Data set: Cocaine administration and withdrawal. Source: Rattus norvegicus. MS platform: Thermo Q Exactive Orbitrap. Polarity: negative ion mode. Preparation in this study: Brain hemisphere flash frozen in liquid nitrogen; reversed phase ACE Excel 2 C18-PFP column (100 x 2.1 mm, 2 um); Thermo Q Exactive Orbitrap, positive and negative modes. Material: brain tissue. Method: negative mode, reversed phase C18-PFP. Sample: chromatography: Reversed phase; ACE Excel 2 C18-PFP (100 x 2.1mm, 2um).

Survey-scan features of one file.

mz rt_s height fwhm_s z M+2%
391.3 310 9.3e4 2 1 9
247.2 310 1.0e7 1 1 2
363.2 310 5.4e5 1 1 9
211.2 310 2.6e5 1 1 -
293.0 310 8.8e4 1 1 -
857.4 310 4.2e4 2 - -
199.2 310 1.4e6 2 1 1
661.3 311 4.3e5 2 1 11
683.3 311 1.3e5 2 1 -
330.3 311 5.8e4 2 - -
265.2 311 1.2e5 2 1 -
445.2 312 6.6e4 2 1 -
397.2 312 9.2e4 2 - -
286.2 313 1.0e5 3 - -
398.3 313 7.1e4 3 - -
261.3 313 5.3e4 1 1 -
399.9 313 5.0e4 1 - -
357.1 313 4.1e4 2 - -
225.2 314 6.3e6 2 1 2
297.3 314 4.8e5 2 1 -
270.9 314 6.3e4 2 - -
501.2 314 6.0e4 2 1 -
450.9 314 4.5e4 2 - -
498.8 314 3.5e5 2 - -
498.1 314 1.2e5 2 - -
474.8 314 1.2e5 2 1 -
858.3 314 7.8e4 7 - -
273.1 314 7.0e4 2 1 -
237.2 314 6.3e4 4 - -
474.3 314 5.5e4 4 - -
463.2 314 5.4e4 4 1 -
663.3 314 4.4e4 2 1 -
249.2 314 1.4e7 2 1 3
295.0 314 1.1e5 3 - -
441.3 314 5.1e4 2 1 -
213.2 315 1.5e7 2 1 2
299.3 315 7.7e5 2 1 4
281.3 315 3.0e5 5 1 -
398.6 315 1.7e5 4 - -
354.9 315 1.1e5 5 1 -
